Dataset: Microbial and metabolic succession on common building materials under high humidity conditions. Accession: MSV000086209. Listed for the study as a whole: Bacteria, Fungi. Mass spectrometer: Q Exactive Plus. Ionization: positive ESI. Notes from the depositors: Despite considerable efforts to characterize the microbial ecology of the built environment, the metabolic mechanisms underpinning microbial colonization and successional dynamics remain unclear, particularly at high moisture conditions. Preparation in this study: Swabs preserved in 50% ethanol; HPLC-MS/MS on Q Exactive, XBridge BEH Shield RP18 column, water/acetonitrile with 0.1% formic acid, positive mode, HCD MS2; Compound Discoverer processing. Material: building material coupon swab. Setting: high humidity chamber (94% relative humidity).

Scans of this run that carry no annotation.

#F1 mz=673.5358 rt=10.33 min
75.026: 999
93.037: 331
117.073: 471
286.219: 131
304.229: 283
328.265: 101
360.237: 35

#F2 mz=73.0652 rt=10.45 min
53.363: 129
58.938: 149
60.263: 192
62.455: 173
73.065: 999

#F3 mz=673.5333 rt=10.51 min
75.027: 999
93.037: 282
117.073: 396
286.219: 138
304.229: 212
305.233: 34
328.265: 96
360.237: 30

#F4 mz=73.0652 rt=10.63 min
50.637: 435
73.065: 999

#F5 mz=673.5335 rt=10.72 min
75.027: 999
93.037: 290
117.073: 394
286.219: 123
304.229: 259
328.265: 78

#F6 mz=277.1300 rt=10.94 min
105.019: 48
111.008: 25
115.039: 192
129.018: 163
133.049: 96
157.049: 999

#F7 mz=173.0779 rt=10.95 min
67.055: 65
90.021: 67
100.112: 72
109.101: 103
113.931: 76
128.936: 65
138.949: 65
142.147: 67
162.044: 71
173.078: 999

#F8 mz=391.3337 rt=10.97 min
52.049: 28
57.071: 36
75.027: 471
78.967: 29
93.037: 78
114.091: 86
117.073: 183
141.946: 33
149.023: 999
237.978: 42
238.965: 37
286.219: 64
304.230: 231

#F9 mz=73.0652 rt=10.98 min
73.029: 274
73.065: 999
73.122: 219

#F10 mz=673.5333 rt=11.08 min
75.027: 999
93.037: 294
117.073: 397
286.219: 111
304.229: 249
305.232: 22
328.264: 120
360.237: 28

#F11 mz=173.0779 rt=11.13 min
55.904: 55
72.918: 70
100.113: 104
107.066: 87
109.101: 104
123.032: 78
173.078: 999

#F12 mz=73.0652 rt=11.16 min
52.995: 450
57.203: 393
65.622: 415
73.065: 999

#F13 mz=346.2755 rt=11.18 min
75.027: 999
76.026: 27
93.037: 262
117.073: 245
230.210: 47
242.229: 35
260.239: 27
286.219: 463
287.221: 64
304.229: 591
305.231: 87
313.272: 507
314.275: 106
328.266: 38
331.282: 328
332.285: 66
346.275: 49

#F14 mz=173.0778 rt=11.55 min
100.113: 127
112.901: 62
113.936: 63
173.078: 999

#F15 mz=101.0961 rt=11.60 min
58.066: 107
59.061: 999
74.097: 532

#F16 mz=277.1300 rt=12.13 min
105.018: 34
111.008: 33
115.039: 149
129.018: 171
130.080: 23
133.049: 111
153.127: 21
157.049: 999
158.052: 38
273.212: 26
275.236: 29

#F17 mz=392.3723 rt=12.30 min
54.029: 55
79.909: 68
89.060: 348
114.092: 93
149.023: 999
161.048: 71
164.978: 73
186.222: 93
359.833: 100

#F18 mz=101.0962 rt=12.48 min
59.061: 999
74.097: 440
77.234: 170
89.347: 147
90.022: 224
90.267: 151

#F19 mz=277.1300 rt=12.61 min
60.911: 21
105.018: 40
111.008: 28
114.091: 38
115.039: 133
116.016: 22
129.018: 203
133.050: 101
138.883: 25
157.049: 999
158.052: 32
176.098: 26

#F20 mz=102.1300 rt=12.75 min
72.920: 36
74.097: 148
83.110: 28
90.023: 30
102.128: 999

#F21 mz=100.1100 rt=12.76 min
55.055: 491
59.061: 293
83.086: 477
100.112: 999

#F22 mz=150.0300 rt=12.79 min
59.050: 515
73.065: 999
89.060: 145
121.028: 86

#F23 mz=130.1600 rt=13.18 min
53.022: 49
66.066: 61
72.918: 71
73.065: 165
74.097: 106
88.076: 75
88.113: 101
113.936: 69
130.159: 999

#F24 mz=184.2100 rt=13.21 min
69.045: 354
75.027: 336
93.037: 138
143.063: 957
167.099: 999
169.079: 97

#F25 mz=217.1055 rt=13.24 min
111.044: 108
155.070: 265
173.081: 319
217.104: 999

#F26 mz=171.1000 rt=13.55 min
69.070: 79
72.045: 95
89.071: 187
94.102: 67
113.938: 70
171.099: 999

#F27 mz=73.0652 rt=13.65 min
56.356: 399
65.216: 346
73.065: 999

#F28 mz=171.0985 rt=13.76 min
56.982: 51
69.070: 151
72.045: 129
89.071: 167
93.070: 73
107.086: 66
153.091: 105
171.099: 999

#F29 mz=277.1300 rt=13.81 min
105.019: 45
113.936: 23
115.039: 177
129.018: 166
133.050: 93
157.049: 999
158.053: 26

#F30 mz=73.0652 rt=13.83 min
66.516: 216
73.065: 999

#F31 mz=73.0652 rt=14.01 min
51.916: 138
73.065: 999

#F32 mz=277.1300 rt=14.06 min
105.018: 39
115.039: 195
129.018: 174
133.050: 124
157.049: 999
158.052: 30
258.857: 20

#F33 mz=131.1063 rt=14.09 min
73.065: 135
78.999: 71
88.005: 999
89.002: 180
90.021: 22
97.010: 598
98.007: 101
98.962: 87
106.015: 34
115.964: 923
116.971: 22
117.960: 147

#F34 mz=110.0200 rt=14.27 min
56.965: 25
69.070: 33
71.941: 22
72.938: 198
77.999: 103
79.018: 37
87.004: 999
88.005: 324
89.002: 26
90.948: 71
96.009: 112
97.010: 188
98.962: 29

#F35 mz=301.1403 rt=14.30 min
113.964: 110
141.958: 83
188.877: 74
193.881: 50
206.887: 921
208.882: 440
218.867: 364
219.898: 269
224.898: 315
226.894: 187
232.924: 49
236.877: 999
236.919: 67
237.873: 57
237.908: 524
253.881: 54
254.888: 530
255.881: 158
255.920: 71
259.738: 57
278.872: 74
301.137: 137

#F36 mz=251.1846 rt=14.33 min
55.904: 25
59.050: 409
60.053: 25
98.984: 138
101.060: 140
113.964: 124
120.057: 134
130.966: 113
137.965: 32
149.023: 999
150.026: 63
155.974: 46
191.177: 33
194.940: 258
205.015: 44
212.951: 38
227.923: 39
228.924: 113
233.189: 40

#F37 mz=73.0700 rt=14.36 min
50.790: 933
56.050: 882
58.981: 738
64.097: 999
64.685: 812

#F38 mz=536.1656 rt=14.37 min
73.047: 126
91.058: 79
149.045: 558
167.055: 220
221.084: 75
236.950: 66
239.094: 84
272.248: 59
281.050: 589
282.047: 57
291.686: 76
299.061: 999
300.062: 217
327.989: 63
340.839: 57
344.975: 267
415.037: 98

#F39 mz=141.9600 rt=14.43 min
56.943: 113
66.060: 44
72.938: 100
97.969: 69
100.957: 46
113.964: 999
118.968: 136
131.975: 58

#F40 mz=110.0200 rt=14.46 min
69.070: 37
72.938: 195
77.999: 109
79.018: 22
87.004: 999
88.004: 148
90.948: 79
96.009: 120
97.010: 63

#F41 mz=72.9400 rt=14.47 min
55.055: 999
60.262: 634
72.938: 964

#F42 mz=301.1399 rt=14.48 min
113.938: 27
113.964: 48
176.000: 25
188.877: 32
206.887: 389
208.883: 314
215.257: 24
218.866: 335
219.897: 165
224.898: 193
226.894: 150
236.877: 999
237.879: 50
237.908: 176
242.829: 26
252.917: 24
253.880: 31
254.888: 421
255.880: 54
301.141: 133

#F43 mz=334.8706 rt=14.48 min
52.014: 48
66.053: 52
80.048: 55
148.807: 68
149.023: 133
177.054: 76
190.872: 73
201.102: 104
201.864: 999
208.866: 112
208.884: 104
219.875: 134
234.899: 140
236.877: 112
246.922: 80
252.858: 125
253.880: 117
270.869: 276
288.840: 268
310.901: 79

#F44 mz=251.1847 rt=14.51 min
59.050: 375
72.937: 33
88.076: 41
98.985: 100
101.060: 111
113.936: 28
113.964: 100
120.057: 88
130.966: 100
130.979: 32
137.097: 31
137.963: 30
141.959: 25
149.023: 999
155.974: 33
162.100: 27
177.055: 43
179.929: 31
194.940: 256
205.016: 47
212.951: 45
228.922: 29

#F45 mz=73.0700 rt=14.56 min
52.047: 785
53.416: 999
54.662: 965
64.159: 866
64.414: 810
69.522: 955

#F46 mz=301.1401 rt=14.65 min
73.108: 22
90.022: 31
93.058: 22
113.933: 25
113.964: 59
190.872: 42
206.887: 346
208.883: 324
218.867: 265
219.898: 66
224.897: 225
226.894: 181
236.877: 999
237.882: 53
237.908: 241
245.079: 33
253.881: 43
254.887: 403
255.883: 33
278.871: 36
301.140: 155

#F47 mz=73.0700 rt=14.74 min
51.377: 755
60.261: 999
61.217: 979
63.196: 874
65.375: 936
67.612: 905

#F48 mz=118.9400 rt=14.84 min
56.943: 36
59.931: 30
72.938: 151
73.065: 25
78.998: 24
90.948: 110
91.055: 999
92.058: 24
97.009: 28
100.112: 30
102.013: 37
113.964: 28
115.964: 20
118.943: 27

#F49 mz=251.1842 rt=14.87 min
59.050: 349
98.984: 42
101.060: 110
105.034: 24
114.091: 25
120.057: 92
130.967: 52
146.106: 21
148.816: 22
149.023: 999
150.027: 31
162.100: 37
168.891: 23
171.786: 21
175.148: 23
177.055: 27
194.940: 230
195.941: 26
212.951: 87
215.177: 23
233.189: 26

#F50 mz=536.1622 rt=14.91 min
51.048: 36
73.047: 225
79.962: 46
149.044: 407
167.055: 129
223.063: 68
281.050: 403
299.061: 999
300.063: 101
328.140: 66
344.975: 259
496.211: 59
529.730: 60

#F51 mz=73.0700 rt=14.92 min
55.055: 999
56.050: 412
59.266: 205
68.231: 231
